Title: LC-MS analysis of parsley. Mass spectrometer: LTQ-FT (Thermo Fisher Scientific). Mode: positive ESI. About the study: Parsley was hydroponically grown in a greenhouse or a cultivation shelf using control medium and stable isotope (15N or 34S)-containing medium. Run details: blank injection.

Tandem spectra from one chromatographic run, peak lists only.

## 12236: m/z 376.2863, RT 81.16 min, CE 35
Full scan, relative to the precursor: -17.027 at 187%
123.0750,0.054 168.8486,0.100 202.9129,0.063 214.9796,0.088 222.7649,0.075 228.0870,0.066 253.3010,0.060 254.2750,0.056 271.8860,0.094 274.2552,0.077 283.7783,0.136 313.3006,0.237 318.3852,0.070 319.1559,0.073 322.2996,0.057 327.3570,0.873 335.1803,0.399 339.9833,0.080 341.1913,0.632 355.1317,0.347 359.2759,1.000 366.7816,0.135

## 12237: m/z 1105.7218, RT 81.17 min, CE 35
563.3810,0.178 745.1674,0.096 845.9541,0.061 929.5569,0.234 1041.7930,0.620 1047.2286,1.000 1049.9039,0.190 1059.7563,0.523 1062.6641,0.071 1067.8364,0.336 1087.2695,0.234 1087.8716,0.461 1089.3787,0.132

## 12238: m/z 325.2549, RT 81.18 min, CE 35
109.0779,0.022 117.0990,0.026 135.0780,0.023 157.0952,0.024 169.0122,0.024 171.0401,0.040 182.9645,0.020 185.0743,0.023 195.0006,0.023 213.0943,0.027 247.1476,0.090 267.2689,0.033 268.1939,0.283 269.1603,1.000 297.2974,0.027 307.2204,0.355

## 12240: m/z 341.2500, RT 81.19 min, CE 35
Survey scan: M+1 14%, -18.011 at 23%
121.0347,0.025 135.0394,0.031 149.1069,0.027 161.0815,0.022 217.2217,0.024 231.1435,0.021 305.2540,0.026 323.2448,1.000

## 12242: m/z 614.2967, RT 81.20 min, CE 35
206.0868,0.067 237.2472,0.084 297.8848,0.072 299.1621,0.075 372.3041,0.107 395.9724,0.167 409.8912,0.151 458.2677,0.088 463.1048,0.101 509.1932,0.151 531.7915,0.101 552.1274,0.093 554.6911,0.159 555.4127,0.084 567.6032,0.351 571.4875,0.085 578.8680,0.125 582.4026,0.122 584.1312,0.085 595.3137,0.129 596.2707,1.000 597.3948,0.125

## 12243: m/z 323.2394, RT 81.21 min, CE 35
95.0243,0.094 107.0123,0.117 119.1390,0.081 121.0282,0.128 149.0536,0.089 157.0982,0.097 168.9876,0.159 171.1212,0.107 183.1575,0.159 185.2280,0.101 197.2043,0.087 199.1230,0.087 235.2525,0.083 245.2394,0.141 247.1854,0.280 265.2780,0.115 267.2256,0.126 268.1226,0.095 281.3492,0.131 286.8749,0.085 305.2156,1.000 307.9868,0.096

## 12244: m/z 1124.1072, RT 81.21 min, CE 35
462.9852,0.119 677.3921,0.287 718.0428,0.247 730.0149,0.338 767.1879,0.175 851.8057,0.369 866.4589,0.334 870.0385,0.294 873.2614,0.193 891.2695,0.288 952.2947,0.175 987.2070,0.351 990.1262,1.000 991.3271,0.447 1069.7805,0.271 1079.2952,0.344 1084.9958,0.103 1087.3729,0.295 1105.7087,0.159 1106.7100,0.303 1114.0662,0.316

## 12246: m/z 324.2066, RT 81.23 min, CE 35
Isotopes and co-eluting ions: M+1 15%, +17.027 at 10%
212.0643,0.032 268.1677,1.000

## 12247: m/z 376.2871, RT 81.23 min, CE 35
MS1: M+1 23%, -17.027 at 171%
169.0857,0.062 231.0333,0.054 239.2688,0.053 250.3168,0.076 265.0422,0.072 277.1373,0.056 282.3075,0.067 294.2135,0.052 318.3537,0.068 319.1048,0.062 327.3794,0.354 330.2724,0.110 332.1376,0.139 335.0400,0.568 339.2732,0.108 341.2541,1.000 353.3581,0.150 355.7021,0.142 359.3929,0.094 361.2825,0.058 367.0195,0.327 369.8285,0.085

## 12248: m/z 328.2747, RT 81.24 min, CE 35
97.0725,0.021 129.0669,0.043 131.0734,0.021 141.1240,0.022 143.1797,0.033 154.9352,0.024 187.2231,0.040 214.2389,0.050 228.1328,0.028 250.3090,0.087 268.2066,0.022 291.3320,0.024 292.3344,0.061 299.2924,0.043 310.2953,1.000 311.3151,0.050

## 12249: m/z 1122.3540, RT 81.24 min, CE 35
567.2853,0.068 592.3577,0.040 727.7239,0.040 746.3425,0.051 755.3345,0.024 765.9656,0.169 778.1396,0.237 779.2000,0.064 790.1968,0.041 791.4658,0.024 870.2056,0.028 878.2427,0.104 879.1224,0.046 890.2688,0.370 972.2223,0.031 990.2213,1.000 991.3855,0.084 1029.4780,0.036 1050.7468,0.048 1075.4758,0.054 1084.4521,0.064 1104.2853,0.027

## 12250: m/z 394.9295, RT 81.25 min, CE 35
255.1489,0.033 283.2791,0.023 291.1551,0.021 299.2555,0.026 301.2756,0.029 335.3012,0.078 337.0227,0.047 348.1682,0.053 349.1804,0.057 350.2817,0.024 353.2196,0.063 358.3965,0.031 371.0890,0.044 376.3180,0.174 377.3574,1.000

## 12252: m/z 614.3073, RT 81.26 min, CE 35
213.1602,0.117 223.2009,0.107 309.3484,0.193 316.3837,0.097 348.8451,0.112 372.2777,0.225 425.1763,0.224 427.5125,0.103 443.3853,0.184 469.9626,0.111 491.8246,0.103 502.2840,0.144 539.6308,0.172 562.4719,0.114 565.4901,0.172 568.4448,0.512 572.8670,0.175 589.4566,0.097 591.1573,0.261 595.5988,1.000 596.5237,0.481 597.4594,0.240

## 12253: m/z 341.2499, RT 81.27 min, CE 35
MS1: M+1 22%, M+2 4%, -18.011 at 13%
307.3624,0.065 324.3874,0.351 325.2917,1.000

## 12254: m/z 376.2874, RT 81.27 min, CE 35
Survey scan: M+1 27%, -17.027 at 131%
209.1984,0.407 247.2909,0.102 264.2640,0.094 272.1659,0.100 307.2574,0.104 319.1970,0.184 320.3173,0.188 326.8185,0.155 330.3784,0.246 331.2980,0.257 333.0567,0.223 335.0252,0.729 340.1090,0.361 341.2808,0.841 348.0366,0.193 349.7202,0.114 353.1003,0.215 356.1180,0.277 358.4319,1.000 359.1938,0.632 360.1117,0.147 367.7980,0.345

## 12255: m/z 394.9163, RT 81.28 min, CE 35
215.1238,0.025 227.2201,0.022 237.1279,0.030 250.9473,0.031 269.0209,0.022 293.0522,0.023 301.3268,0.036 337.2519,0.030 348.3845,0.070 349.3283,0.023 350.3619,0.035 353.3757,0.056 358.2371,0.024 367.3897,0.025 376.0727,0.094 377.3497,1.000 385.3305,0.024 386.3033,0.026

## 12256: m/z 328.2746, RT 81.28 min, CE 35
95.0026,0.025 128.8603,0.030 143.0869,0.021 144.0482,0.023 155.0729,0.023 213.2045,0.040 214.1466,0.053 226.9273,0.044 228.0727,0.022 249.1718,0.049 250.1881,0.080 282.2151,0.050 286.9549,0.043 292.2234,0.040 310.2718,1.000 319.0929,0.021

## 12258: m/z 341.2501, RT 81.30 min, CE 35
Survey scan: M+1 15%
247.2071,0.042 307.2573,0.054 325.3200,1.000

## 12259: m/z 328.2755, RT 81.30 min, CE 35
112.0101,0.027 128.9684,0.040 129.9831,0.032 131.0796,0.046 142.9552,0.026 144.0823,0.036 155.0680,0.032 157.1323,0.038 168.9977,0.030 186.2158,0.031 214.2087,0.035 227.2284,0.032 228.0582,0.050 250.2441,0.089 282.1689,0.056 291.9716,0.050 297.3552,0.026 299.3221,0.051 300.2557,0.028 309.7160,0.433 310.3672,1.000 311.3755,0.030

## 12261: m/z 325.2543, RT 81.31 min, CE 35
109.0313,0.021 131.0173,0.023 157.0670,0.030 159.0912,0.026 169.1259,0.025 171.0897,0.032 185.0933,0.025 213.2678,0.029 267.3226,0.050 268.1721,0.357 269.2472,1.000 279.3137,0.023 283.7774,0.037 289.2114,0.034 307.2921,0.325

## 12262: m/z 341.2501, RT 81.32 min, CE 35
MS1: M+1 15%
121.0722,0.031 135.0809,0.050 147.0670,0.026 149.1516,0.031 160.9890,0.035 175.1960,0.023 202.9205,0.030 231.1451,0.030 245.3006,0.032 247.2818,0.040 248.2951,0.040 300.6991,0.046 305.2824,0.020 306.3018,0.022 313.7811,0.037 323.2582,0.808 324.2758,1.000 333.1967,0.021

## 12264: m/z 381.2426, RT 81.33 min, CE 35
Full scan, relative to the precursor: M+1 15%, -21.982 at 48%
321.2546,0.021 323.1596,0.030 363.2707,1.000

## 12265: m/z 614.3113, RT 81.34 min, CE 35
221.0598,0.370 281.2719,0.323 311.1667,0.296 368.2737,0.162 403.3124,0.476 417.6829,0.209 443.2504,0.417 468.4573,0.261 473.6877,0.151 491.3834,0.218 518.2224,0.192 529.4489,0.174 530.7136,0.210 567.9305,0.684 569.2430,0.205 573.4908,0.351 594.1150,0.378 595.6049,1.000 596.4620,0.781 597.4305,0.302 599.0994,0.324 604.8679,0.190

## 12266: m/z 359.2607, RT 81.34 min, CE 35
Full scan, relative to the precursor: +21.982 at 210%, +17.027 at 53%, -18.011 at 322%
133.1510,0.023 165.1726,0.032 247.1530,0.020 251.2005,0.147 283.2020,0.021 312.3764,0.022 313.0952,0.023 315.3436,0.032 323.1200,0.095 341.3662,1.000 343.1750,0.027 349.9106,0.024 350.7774,0.025

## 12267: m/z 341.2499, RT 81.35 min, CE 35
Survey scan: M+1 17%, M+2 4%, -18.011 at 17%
247.1854,0.044 301.2719,0.021 307.3784,0.087 314.3669,0.071 323.7079,0.042 325.3226,1.000

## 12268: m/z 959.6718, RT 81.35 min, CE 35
461.4382,0.363 485.6540,0.284 519.6713,0.143 643.6614,0.426 647.2044,0.302 709.8967,0.100 740.7127,0.092 742.6181,0.259 749.4880,0.164 750.2214,0.158 776.7581,0.130 844.2943,0.409 860.9789,0.158 870.4222,0.158 904.1029,1.000 906.5081,0.427 912.4785,0.578 913.8369,0.307 914.7466,0.365 919.1016,0.371 941.2388,0.500 942.7599,0.499

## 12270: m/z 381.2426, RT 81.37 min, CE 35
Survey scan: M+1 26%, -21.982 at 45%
363.2846,1.000

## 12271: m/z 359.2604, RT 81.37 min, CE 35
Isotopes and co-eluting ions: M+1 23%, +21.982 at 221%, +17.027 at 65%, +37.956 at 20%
165.0172,0.023 202.2328,0.025 233.2915,0.028 245.2546,0.022 247.2507,0.031 251.2715,0.146 259.2546,0.021 265.3242,0.066 296.2931,0.027 312.7075,0.031 315.3260,0.052 323.2509,0.069 341.3275,1.000 342.2329,0.025

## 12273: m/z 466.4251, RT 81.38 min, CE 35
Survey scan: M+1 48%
366.3599,1.000 425.0835,0.026 448.3152,0.047 457.4270,0.021

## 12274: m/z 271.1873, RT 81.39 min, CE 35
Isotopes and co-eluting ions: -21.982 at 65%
97.1157,0.027 133.1271,0.039 145.1240,0.055 147.0214,0.111 149.1664,0.033 165.1578,0.067 171.0008,0.033 171.8971,0.027 172.8283,0.045 175.1376,0.041 183.0695,0.030 197.1103,0.156 211.2621,0.077 213.2443,0.076 225.2549,0.041 229.2756,0.150 230.0638,0.112 243.2178,0.159 248.0801,0.037 253.1635,1.000 254.2281,0.058 258.2503,0.034
